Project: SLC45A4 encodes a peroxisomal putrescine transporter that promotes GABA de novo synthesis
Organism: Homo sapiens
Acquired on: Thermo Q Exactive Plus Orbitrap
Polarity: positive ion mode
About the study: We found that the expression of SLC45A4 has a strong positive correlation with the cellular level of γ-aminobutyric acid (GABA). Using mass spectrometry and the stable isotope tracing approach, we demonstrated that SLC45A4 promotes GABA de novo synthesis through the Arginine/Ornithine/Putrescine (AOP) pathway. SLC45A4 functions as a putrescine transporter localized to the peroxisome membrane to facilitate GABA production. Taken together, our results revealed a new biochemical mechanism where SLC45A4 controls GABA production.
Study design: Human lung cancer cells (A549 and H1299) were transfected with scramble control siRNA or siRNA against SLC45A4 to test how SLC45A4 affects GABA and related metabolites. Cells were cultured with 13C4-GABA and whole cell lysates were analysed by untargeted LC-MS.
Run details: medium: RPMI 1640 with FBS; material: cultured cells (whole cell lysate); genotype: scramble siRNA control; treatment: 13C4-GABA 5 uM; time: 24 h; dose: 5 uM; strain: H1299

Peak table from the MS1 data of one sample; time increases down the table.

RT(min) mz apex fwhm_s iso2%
8.52 279.919 6.4e4 34 -
8.52 480.978 3.7e4 11 -
8.53 188.175 1.3e5 39 -
8.53 364.016 5.0e4 24 -
8.54 349.117 3.6e4 10 -
8.56 386.277 4.1e4 9 -
8.57 136.078 2.2e5 2 -
8.57 260.027 3.3e4 6 -
8.57 336.012 3.3e4 7 -
8.58 263.061 9.1e4 7 -
8.58 391.233 3.7e4 9 -
8.58 145.133 3.3e4 61 -
8.58 238.045 1.2e5 6 -
8.58 361.041 7.1e4 7 -
8.59 279.038 1.4e5 7 -
8.59 320.065 1.2e5 7 -
8.59 339.059 8.4e4 7 -
8.59 203.052 6.9e4 6 -
8.59 314.030 6.5e4 6 -
8.60 285.076 2.2e5 6 -
8.60 190.071 2.0e5 5 -
8.60 367.079 1.4e5 7 -
8.60 212.052 3.3e4 5 -
8.60 326.102 2.2e5 7 -
8.60 269.098 1.5e5 7 14
8.60 209.090 1.4e5 5 -
8.61 345.097 1.4e5 7 -
8.61 142.035 1.2e5 78 -
8.61 443.065 3.6e4 7 -
8.61 291.080 3.4e4 7 -
8.63 255.980 1.1e5 25 -
8.63 323.039 4.7e4 21 -
8.63 202.994 3.5e4 89 -
8.64 240.002 3.6e4 24 -
8.65 251.069 4.9e4 8 -
8.65 185.045 3.8e4 56 -
8.65 227.069 3.8e4 59 -
8.66 379.993 7.7e4 24 -
8.66 297.990 2.3e5 25 -
8.66 225.072 2.2e5 64 -
